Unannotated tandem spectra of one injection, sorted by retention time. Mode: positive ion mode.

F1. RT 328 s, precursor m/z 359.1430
341.1278 | 100
172.9421 | 56
359.1379 | 54
190.9612 | 27
208.9621 | 22
136.9227 | 21
323.1153 | 21
280.9318 | 20
156.0357 | 18
228.9608 | 16
284.3399 | 16
176.0318 | 16
209.9751 | 16
271.9253 | 15
269.9199 | 15
272.9083 | 15
339.0285 | 14
263.9201 | 14
279.9235 | 14
341.3040 | 13
324.0010 | 12
357.3872 | 12

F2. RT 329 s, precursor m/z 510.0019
507.4983 | 100
498.4884 | 70
508.2050 | 23
227.9216 | 20
490.8013 | 18
468.8409 | 17
389.9521 | 17
451.8812 | 14
466.0589 | 14
498.9847 | 14
148.0835 | 14
330.9615 | 14
501.1688 | 14
400.7870 | 14
506.8200 | 14
499.1877 | 13
232.0368 | 13
319.9333 | 13
491.4667 | 13
402.0221 | 13
508.2912 | 13
508.4975 | 13

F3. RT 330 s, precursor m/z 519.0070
507.4953 | 100
498.9858 | 22
516.3846 | 20
498.4921 | 19
395.4855 | 17
517.3074 | 14
508.0103 | 14
428.8328 | 13
488.2858 | 13
343.9017 | 12
223.1238 | 12
480.8759 | 10
501.3689 | 9
352.8241 | 9
348.9999 | 9
499.4931 | 9
510.0111 | 8
489.4814 | 8
240.2766 | 8
290.0236 | 8
443.4807 | 8
487.0177 | 8

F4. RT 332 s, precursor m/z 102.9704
84.9603 | 100
88.0244 | 30
79.0185 | 16
102.9691 | 16

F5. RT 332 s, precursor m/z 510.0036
507.4992 | 100
498.4925 | 45
508.0050 | 24
482.8654 | 13
451.5007 | 12
303.8888 | 10
396.8408 | 10
260.1259 | 10
452.8177 | 10
359.9438 | 9
340.9738 | 9
498.5855 | 9
507.8247 | 8
395.4855 | 8
420.3704 | 8
392.8595 | 8
396.4768 | 8
95.0078 | 8
395.9816 | 8
502.0148 | 8
336.9933 | 7
387.2184 | 7

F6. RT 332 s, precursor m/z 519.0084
507.4988 | 100
117.0906 | 36
507.9947 | 32
133.0873 | 26
498.4887 | 24
395.4710 | 23
451.4910 | 20
253.2058 | 18
451.9659 | 16
318.8788 | 16
320.9250 | 15
454.2386 | 15
498.9806 | 15
496.2963 | 14
451.9984 | 14
464.2650 | 14
500.7945 | 14
202.1078 | 14
504.7339 | 14
502.4378 | 14
395.9980 | 14
448.7692 | 13

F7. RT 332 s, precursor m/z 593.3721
593.3667 | 100
590.8690 | 10
565.3427 | 7
165.0776 | 6
430.0005 | 6
525.4492 | 6
532.2871 | 6
590.3167 | 6
309.3420 | 6
380.3935 | 6
295.1969 | 6
405.7929 | 5
589.9906 | 5
591.3453 | 5
159.0345 | 5
567.3365 | 5
537.3160 | 5
569.3259 | 5
377.2227 | 5
443.7843 | 5
292.9074 | 5
89.0623 | 5

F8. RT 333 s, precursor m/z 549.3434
549.3380 | 100
117.0866 | 15
103.0768 | 14
546.3142 | 14
547.3591 | 12
173.0822 | 8
305.1248 | 8
388.2416 | 8
127.0772 | 8
406.8389 | 7
493.8152 | 7
151.0832 | 7
489.8140 | 7
412.1639 | 7
542.3774 | 7
262.1459 | 7
392.8560 | 6
430.7761 | 6
133.0754 | 6
503.3380 | 6
229.0770 | 6
253.1594 | 6

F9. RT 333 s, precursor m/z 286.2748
286.2736 | 100
255.2374 | 27
76.0736 | 14
186.1008 | 12
180.0781 | 8
225.0389 | 7
221.9218 | 7
233.9024 | 7
265.2676 | 6
253.8993 | 6
157.0397 | 6
230.9332 | 5
200.1414 | 5
254.2807 | 5
269.9175 | 4
256.2314 | 3

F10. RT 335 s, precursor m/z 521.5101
507.4924 | 100
498.4933 | 66
184.0745 | 26
117.0914 | 25
291.1090 | 24
507.9964 | 22
135.0719 | 18
499.1339 | 15
454.9371 | 15
224.1181 | 15
380.9844 | 14
160.1119 | 14
330.1620 | 13
265.1449 | 13
503.3396 | 13
319.9361 | 13
403.2292 | 13
451.4941 | 13
248.9158 | 12
147.0996 | 12
257.8746 | 12
103.0844 | 12

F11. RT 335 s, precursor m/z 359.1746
260.9152 | 100
130.0535 | 86
305.8453 | 76
350.1629 | 68
163.1572 | 66
267.7490 | 64
316.8962 | 59
355.0973 | 59
253.9295 | 53
216.9170 | 53
125.1067 | 52
272.9285 | 49
274.2773 | 49
204.8769 | 47
145.0440 | 46
278.0852 | 46
271.9236 | 44
335.1215 | 44
329.8940 | 43
296.8739 | 42
321.0523 | 42
169.0488 | 40

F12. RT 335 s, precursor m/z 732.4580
732.4528 | 100
729.4589 | 8
729.9663 | 8
635.0208 | 7
569.7078 | 7
493.8455 | 7
103.0755 | 6
489.7744 | 6
317.0092 | 5
518.8098 | 5
192.1286 | 5
537.3521 | 5
466.7700 | 5
659.2263 | 5
670.7059 | 5
147.1007 | 5
461.0383 | 5
474.8283 | 5
249.1662 | 5
555.3875 | 5
349.2005 | 4
539.7786 | 4

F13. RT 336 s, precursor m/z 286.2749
286.2750 | 100
266.1725 | 14
256.2401 | 12
240.9230 | 11
220.9398 | 11
284.2934 | 10
269.9198 | 7
255.2395 | 6
258.8916 | 4
266.8925 | 4
181.9572 | 2
137.1217 | 2
170.8537 | 2
195.2045 | 2

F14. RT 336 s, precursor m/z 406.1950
406.1928 | 100
388.1789 | 69
378.3697 | 20
330.8475 | 14
328.9043 | 13
404.2849 | 13
386.1811 | 12
381.8675 | 11
301.3532 | 11
308.1931 | 10
390.1807 | 10
377.3686 | 10
393.0128 | 10
368.8720 | 9
384.0049 | 9
321.8484 | 8
369.1744 | 8
396.2036 | 8
324.8523 | 8
347.2862 | 8
271.0764 | 8
308.1534 | 8

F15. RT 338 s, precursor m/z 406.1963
406.1931 | 100
388.1800 | 34
389.1795 | 26
241.9436 | 14
232.9341 | 12
404.2891 | 10
368.8748 | 8
388.8894 | 8
370.8882 | 8
345.2110 | 8
285.1018 | 8
271.2115 | 7
338.1968 | 7
388.2326 | 7
206.9217 | 7
398.7119 | 7
289.2124 | 6
351.1808 | 6
127.0497 | 6
205.0474 | 6
261.0994 | 6
108.0889 | 5

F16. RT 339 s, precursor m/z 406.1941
406.1928 | 100
388.1886 | 24
241.9380 | 19
388.9119 | 12
404.2820 | 12
294.9085 | 8
389.8876 | 7
297.8462 | 7
370.8895 | 7
273.8463 | 7
371.3710 | 7
341.3618 | 7
368.8601 | 6
287.8250 | 6
223.9347 | 6
389.1828 | 6
165.1175 | 6
238.8803 | 6
196.9099 | 5
304.8452 | 5
314.8560 | 5
228.1496 | 5

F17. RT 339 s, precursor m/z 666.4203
666.4116 | 100
663.9421 | 12
117.0896 | 8
563.3306 | 7
566.0773 | 7
525.4344 | 6
660.8518 | 6
173.1154 | 6
487.3375 | 5
606.8335 | 5
103.0745 | 5
625.4058 | 5
440.0731 | 5
465.1746 | 5
259.0820 | 5
381.1940 | 5
493.1974 | 5
606.0566 | 5
620.3641 | 4
369.0978 | 4
375.8756 | 4
570.8082 | 4

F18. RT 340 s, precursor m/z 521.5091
507.5002 | 100
498.4958 | 34
326.0115 | 14
349.9036 | 12
509.4796 | 12
448.3435 | 11
519.2852 | 11
509.9874 | 11
130.0871 | 10
156.0988 | 10
332.3875 | 10
505.4639 | 10
507.9904 | 10
236.8758 | 10
418.9719 | 10
248.9967 | 10
505.2836 | 9
426.3185 | 9
343.0528 | 9
363.8038 | 9
490.8205 | 9
343.3527 | 9

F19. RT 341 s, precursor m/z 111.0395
88.0247 | 100
100.0328 | 74
79.0154 | 63
99.9946 | 16

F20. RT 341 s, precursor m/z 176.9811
176.9776 | 100
128.9724 | 25
112.0082 | 23
173.0751 | 9
158.1303 | 7

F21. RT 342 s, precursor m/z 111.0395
88.0221 | 100
97.0271 | 47
79.0175 | 28
99.8669 | 9

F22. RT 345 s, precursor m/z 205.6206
182.0341 | 100
185.1073 | 73
183.1747 | 48
184.1780 | 30
127.9988 | 29
194.1188 | 28
192.1115 | 25
146.0127 | 21
183.1028 | 21
109.1022 | 20
134.9373 | 20
116.0030 | 19
183.0558 | 19
164.0189 | 19
203.0085 | 17
183.0293 | 17
200.0526 | 17
109.1168 | 16
187.0365 | 16
85.1036 | 16
188.9765 | 15
98.0162 | 15

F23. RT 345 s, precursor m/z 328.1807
302.1995 | 100
328.1802 | 86
284.1861 | 27
320.2072 | 21
303.2082 | 13
321.2131 | 13
266.1795 | 10
290.8988 | 9
257.1400 | 9
285.1962 | 8
310.1575 | 7
277.1689 | 7
319.1776 | 6
279.1833 | 6
277.1210 | 6
316.7361 | 6
222.1461 | 6
226.9238 | 5
310.8945 | 5
225.1494 | 5
254.2076 | 5
275.1318 | 5

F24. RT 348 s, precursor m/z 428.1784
428.1784 | 100
405.1688 | 81
423.1745 | 73
406.1581 | 44
387.1503 | 35
277.0050 | 34
424.1719 | 30
407.9971 | 20
310.9886 | 19
303.8804 | 18
406.4911 | 18
399.3669 | 18
407.9585 | 17
408.4836 | 16
405.3639 | 16
341.8969 | 15
280.0332 | 15
417.5024 | 15
225.8877 | 15
254.8761 | 14
279.1210 | 14
348.8946 | 14

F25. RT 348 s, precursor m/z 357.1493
357.1490 | 100
262.9113 | 24
354.9166 | 21
306.9044 | 20
205.9256 | 19
293.3347 | 17
348.0300 | 17
297.2148 | 16
339.6984 | 16
302.8878 | 16
270.2425 | 16
239.8818 | 15
340.8693 | 15
216.8862 | 14
346.0170 | 14
271.9254 | 12
295.0168 | 12
280.9215 | 12
288.9298 | 12
308.9102 | 11
331.2193 | 10
314.1670 | 10

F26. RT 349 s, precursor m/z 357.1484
357.1463 | 100
266.1565 | 28
228.1638 | 20
102.0508 | 18
222.9410 | 18
341.1958 | 18
262.9014 | 18
338.8823 | 17
333.0905 | 17
269.9271 | 16
288.9429 | 15
348.0262 | 15
245.2287 | 13
261.0620 | 13
237.1709 | 12
258.9137 | 12
279.1660 | 12
331.2184 | 12
355.1556 | 12
329.2034 | 12
296.9674 | 11
148.0637 | 11

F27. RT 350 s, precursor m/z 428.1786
426.3559 | 100
307.2631 | 48
428.1804 | 33
405.1624 | 22
423.1703 | 21
351.1230 | 15
369.1439 | 15
407.9916 | 13
308.2669 | 10
406.1666 | 10
222.9739 | 8
407.1511 | 8
109.0984 | 8
300.8959 | 7
399.4882 | 7
227.0530 | 7
417.5003 | 7
354.1385 | 6
372.1425 | 6
425.1721 | 6
408.4921 | 6
378.1953 | 6

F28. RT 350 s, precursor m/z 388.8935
388.8915 | 100
386.3245 | 77
368.8817 | 47
387.3425 | 46
387.1586 | 41
370.8781 | 40
292.9128 | 40
351.3681 | 35
261.1859 | 34
314.8426 | 34
354.8909 | 34
371.1735 | 34
247.0828 | 31
319.3756 | 30
298.0303 | 28
385.1521 | 27
269.1664 | 26
277.0063 | 26
310.9136 | 25
292.3643 | 25
369.1557 | 25
259.0883 | 25

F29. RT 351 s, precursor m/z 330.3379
330.3395 | 100
99.9852 | 12
251.8707 | 9
323.2199 | 8
320.8967 | 6
286.3062 | 6
271.1976 | 6
272.8998 | 5
293.1772 | 5
206.9772 | 5
292.8978 | 5
253.1902 | 5
328.0532 | 5
88.0765 | 5
328.3524 | 5
313.1866 | 4
247.8750 | 4
253.2072 | 4
266.9489 | 4
276.9097 | 3
294.8918 | 3
311.1908 | 3

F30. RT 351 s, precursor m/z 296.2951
296.2995 | 100
271.9551 | 22
234.8547 | 17
278.9111 | 15
218.8763 | 14
237.0459 | 10
278.9498 | 10
248.9407 | 8
277.9411 | 8
137.0950 | 7
266.9535 | 7
211.2056 | 5
262.9226 | 4
97.0859 | 3
213.0632 | 2

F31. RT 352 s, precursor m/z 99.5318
88.0223 | 100
97.0283 | 92
79.0178 | 61
96.0100 | 15
91.0240 | 15
87.0052 | 5

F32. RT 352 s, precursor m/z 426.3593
426.3590 | 100
307.2635 | 54
308.2653 | 13
109.1023 | 3
309.2767 | 2
405.1589 | 2
424.1768 | 2
367.1544 | 1

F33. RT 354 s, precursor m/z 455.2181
455.2142 | 100
375.8764 | 14
343.0915 | 8
452.3520 | 8
398.0005 | 7
359.1932 | 5
195.0974 | 5
324.8427 | 5
438.8599 | 5
372.8056 | 5
394.8333 | 5
193.9452 | 5
430.1909 | 5
319.8496 | 4
442.5279 | 4
407.1743 | 4
295.1055 | 4
368.8464 | 4
350.8547 | 4
444.2624 | 4
452.1076 | 4
290.0281 | 4

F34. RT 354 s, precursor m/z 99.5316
88.0229 | 100
79.0176 | 63
97.0279 | 51
91.0164 | 15
97.0694 | 15

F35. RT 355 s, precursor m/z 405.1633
405.1600 | 100
387.1447 | 24
369.1396 | 23
368.8646 | 15
351.1258 | 14
394.8354 | 13
386.8831 | 12
366.4458 | 11
397.8452 | 11
352.1472 | 11
388.8894 | 11
389.1450 | 11
350.8745 | 11
359.8729 | 11
255.9607 | 10
241.9137 | 10
135.1129 | 10
332.8670 | 10
205.9200 | 10
258.9788 | 9
322.3459 | 9
336.8886 | 9

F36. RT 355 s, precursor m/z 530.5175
507.5049 | 100
528.4063 | 59
377.1780 | 50
497.1077 | 49
177.1332 | 48
221.1387 | 47
143.1641 | 45
488.8496 | 44
514.6039 | 43
280.9236 | 41
360.9297 | 41
147.9413 | 41
487.8141 | 40
502.3065 | 40
134.0968 | 38
211.1324 | 38
87.0437 | 38
353.8801 | 38
413.2084 | 36
271.9106 | 35
452.7809 | 35
513.7674 | 34

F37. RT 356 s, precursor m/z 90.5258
88.0236 | 100
79.0163 | 36
88.0924 | 6

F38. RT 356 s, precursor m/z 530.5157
177.1070 | 100
271.9190 | 95
262.9224 | 66
341.1679 | 50
89.0621 | 49
353.8763 | 48
375.8210 | 46
501.7856 | 46
507.4912 | 46
291.2295 | 42
201.0356 | 41
506.8264 | 41
231.0887 | 40
506.8898 | 40
123.0451 | 39
498.4921 | 38
467.2104 | 38
390.9720 | 37
452.7845 | 36
480.4778 | 35
391.2127 | 33
456.2816 | 33

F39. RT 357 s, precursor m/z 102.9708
84.9589 | 100
79.0163 | 55
97.0285 | 27
85.0093 | 5

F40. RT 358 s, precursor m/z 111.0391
88.0225 | 100
79.0185 | 47
91.9997 | 14

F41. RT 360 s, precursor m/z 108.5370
87.0032 | 100
89.9619 | 81
97.0277 | 74
90.9498 | 48
87.0590 | 6

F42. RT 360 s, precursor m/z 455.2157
455.2142 | 100
412.4968 | 11
405.3674 | 10
440.1442 | 10
263.9565 | 9
168.1053 | 8
377.8687 | 8
438.3553 | 8
150.0237 | 7
405.0658 | 7
85.0304 | 7
291.9103 | 7
318.8869 | 7
368.8772 | 7
294.8205 | 6
303.8326 | 6
193.0946 | 6
331.8036 | 6
357.0226 | 6
396.8543 | 6
446.8508 | 6
280.9286 | 5

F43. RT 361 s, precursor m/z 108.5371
99.5312 | 100
88.0249 | 87
97.0264 | 36
90.5210 | 35
94.7512 | 31
100.5326 | 31
96.0061 | 9

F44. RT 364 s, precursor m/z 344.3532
344.3537 | 100
163.0774 | 59
342.3558 | 15
327.3413 | 12
336.8825 | 9
326.3338 | 9
286.1795 | 8
147.0495 | 8
116.1087 | 7
306.9001 | 7
283.2524 | 6
328.3285 | 5
164.0806 | 5
308.9090 | 5
177.0041 | 5
239.0307 | 4
240.2326 | 4
282.3195 | 3
330.9071 | 3
340.9417 | 1

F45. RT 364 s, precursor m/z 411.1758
411.1715 | 100
331.2157 | 77
349.2266 | 41
305.2000 | 37
243.1625 | 35
234.9366 | 34
380.1531 | 33
393.1661 | 30
240.8955 | 29
313.2101 | 29
261.1047 | 28
380.1985 | 27
332.8541 | 27
343.0491 | 27
223.9321 | 27
281.1567 | 26
280.1876 | 24
269.1739 | 24
267.1637 | 23
403.9152 | 23
298.9991 | 22
306.2009 | 20

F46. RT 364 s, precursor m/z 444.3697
444.3683 | 100
271.9177 | 21
376.2623 | 12
397.3460 | 11
367.2926 | 10
404.8214 | 10
391.8151 | 9
411.8446 | 9
255.8685 | 9
423.8465 | 9
442.4393 | 9
381.1585 | 8
86.0383 | 7
266.9771 | 7
85.0275 | 7
431.8885 | 7
383.1469 | 7
437.1973 | 7
397.8382 | 6
374.8803 | 6
426.3208 | 6
427.0759 | 6

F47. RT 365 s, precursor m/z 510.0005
507.5029 | 100
498.4914 | 74
507.8172 | 32
395.4823 | 31
299.9353 | 29
506.8326 | 29
506.8768 | 26
161.0295 | 23
256.9704 | 23
490.3249 | 23
414.8178 | 22
287.0254 | 22
507.9984 | 22
292.9728 | 21
393.1748 | 21
219.0521 | 20
268.2902 | 19
370.2092 | 18
451.9554 | 18
166.0928 | 18
303.2210 | 18
410.8651 | 18

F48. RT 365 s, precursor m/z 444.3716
444.3689 | 100
262.9236 | 24
366.8898 | 22
420.9626 | 20
435.8304 | 18
283.2644 | 18
253.9078 | 17
365.1433 | 17
401.1738 | 16
163.1113 | 15
331.8501 | 15
376.8676 | 15
343.8381 | 15
375.8779 | 15
238.9804 | 14
330.8586 | 14
103.0771 | 13
410.8293 | 13
442.3871 | 13
259.0888 | 13
310.3705 | 12
357.3325 | 12

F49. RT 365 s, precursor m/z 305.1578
305.1544 | 100
243.8594 | 12
193.1877 | 11
303.1884 | 11
303.1355 | 9
113.0874 | 7
170.9241 | 7
253.0310 | 6

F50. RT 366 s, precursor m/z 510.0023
507.5045 | 100
507.9950 | 69
498.4874 | 67
500.4882 | 51
499.0137 | 35
429.1578 | 32
393.0890 | 28
436.8170 | 28
464.0099 | 28
95.0072 | 27
453.9582 | 27
431.0206 | 26
454.9349 | 24
373.1511 | 24
383.0228 | 24
490.8588 | 24
490.8044 | 24
508.3981 | 23
397.8402 | 22
278.0981 | 21
413.9380 | 21
430.8276 | 20

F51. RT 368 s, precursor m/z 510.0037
498.4949 | 100
507.5009 | 91
507.9910 | 44
491.5184 | 39
496.9616 | 38
269.0155 | 34
507.4540 | 30
446.1812 | 28
480.4999 | 25
439.8340 | 24
508.2512 | 23
489.9950 | 23
294.8165 | 23
448.3122 | 23
481.0073 | 22
425.2129 | 21
168.9828 | 21
404.8542 | 21
446.8550 | 21
450.3889 | 19
277.0960 | 18
355.2139 | 17

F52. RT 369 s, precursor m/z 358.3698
358.3687 | 100
340.3546 | 19
218.1070 | 3
303.1062 | 3
127.0324 | 3
197.0734 | 3
214.8681 | 3
320.8197 | 3
282.3275 | 3
244.9157 | 3
260.9140 | 3
300.0995 | 3
355.0302 | 3
280.9185 | 2
133.1037 | 2
215.9235 | 2
263.8783 | 2
304.1719 | 2
328.0179 | 2
318.8512 | 2
338.8660 | 2
356.0385 | 2

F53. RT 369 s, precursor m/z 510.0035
507.5039 | 100
498.9936 | 46
508.0186 | 44
508.0055 | 40
507.6554 | 32
395.4823 | 30
508.4286 | 30
498.4839 | 30
403.1931 | 29
384.8408 | 27
486.3069 | 26
255.2233 | 25
412.9931 | 25
414.9535 | 24
131.0750 | 23
456.1391 | 22
221.1424 | 21
331.1074 | 21
443.6958 | 21
429.1757 | 20
236.8550 | 20
380.0218 | 20

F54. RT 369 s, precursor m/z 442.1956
437.1877 | 100
419.1799 | 70
401.1652 | 33
442.1936 | 31
420.1774 | 29
383.1566 | 27
438.1848 | 25
365.1489 | 23
385.1586 | 17
277.0103 | 17
119.0828 | 16
422.8414 | 13
423.1754 | 12
258.9958 | 12
338.8033 | 10
402.1780 | 10
142.9439 | 9
421.1804 | 9
363.2508 | 9
109.1012 | 9
373.3927 | 9
321.2869 | 9

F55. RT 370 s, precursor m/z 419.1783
419.1767 | 100
365.1439 | 21
277.0047 | 18
401.1631 | 15
383.1645 | 12
258.9976 | 11
222.9745 | 10
402.1747 | 8
341.2661 | 7
342.8820 | 6
410.8346 | 5
366.1450 | 5
295.0143 | 5
398.8741 | 4
223.0623 | 4
378.0166 | 4
227.0797 | 4
388.8701 | 4
240.9824 | 4
404.1783 | 4
403.1844 | 3
275.8855 | 3

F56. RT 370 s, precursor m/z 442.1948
419.1772 | 100
437.1887 | 82
442.1982 | 62
401.1703 | 27
439.1902 | 26
424.1743 | 26
420.1834 | 25
440.3631 | 20
421.1712 | 19
384.1673 | 19
205.9198 | 19
365.1618 | 18
383.1593 | 15
385.1412 | 15
438.1875 | 15
381.2661 | 14
150.0910 | 13
314.1425 | 13
425.8257 | 13
191.1479 | 13
349.1634 | 12
433.8343 | 12

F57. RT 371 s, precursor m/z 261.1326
261.1304 | 100
242.9065 | 11
96.9943 | 9
239.9503 | 9
211.1010 | 7
212.9280 | 7
226.8985 | 3
153.9710 | 3

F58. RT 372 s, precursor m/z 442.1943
419.1778 | 100
442.1880 | 67
437.1890 | 43
440.3715 | 26
307.2661 | 25
420.1761 | 25
349.8236 | 23
440.1866 | 16
401.1693 | 15
365.1489 | 15
277.0046 | 13
438.0779 | 10
372.8279 | 10
370.7957 | 10
394.8457 | 10
224.9763 | 9
123.1196 | 9
277.1058 | 9
373.2191 | 9
439.4660 | 8
378.8107 | 8
209.0538 | 8

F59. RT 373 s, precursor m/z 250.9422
250.9438 | 100
234.9459 | 78
221.9506 | 48
232.9327 | 48
214.9146 | 33
173.9282 | 32
205.9104 | 28
230.9508 | 24
131.0005 | 18
198.9249 | 16
177.7988 | 11
216.9399 | 7

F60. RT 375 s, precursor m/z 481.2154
481.2118 | 100
419.2792 | 17
243.1635 | 14
261.1737 | 12
375.2431 | 11
197.1271 | 11
387.8779 | 11
433.9908 | 11
464.4650 | 11
349.2291 | 10
404.8130 | 10
444.9777 | 10
470.7105 | 10
244.9907 | 9
327.2281 | 9
461.3558 | 9
135.0472 | 9
269.1807 | 9
331.2108 | 8
392.8271 | 8
89.0577 | 8
408.8570 | 8

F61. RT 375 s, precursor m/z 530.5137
528.3096 | 100
507.5059 | 89
498.4849 | 59
309.2746 | 50
498.5331 | 50
507.9876 | 47
173.1324 | 45
430.8429 | 45
407.8656 | 43
310.2825 | 41
353.2520 | 41
130.0382 | 40
516.4992 | 39
161.1344 | 38
358.9068 | 38
333.1156 | 37
305.8332 | 36
498.9904 | 36
470.8051 | 36
453.8201 | 35
515.1301 | 34
350.3925 | 33

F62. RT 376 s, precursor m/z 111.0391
88.0229 | 100
79.0183 | 49
100.0316 | 46

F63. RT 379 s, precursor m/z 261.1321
261.1319 | 100
248.9542 | 16
185.9045 | 14
152.9495 | 10
235.9033 | 9
187.8992 | 8
188.0289 | 4

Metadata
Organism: Homo sapiens
Instrument: maXis
Extract: ethanol-water 1:1
Material: facial skin swab
Method: C18 reverse phase, ESI positive, maXis
Clinical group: healthy
Title: Shiseido skin samples
Repository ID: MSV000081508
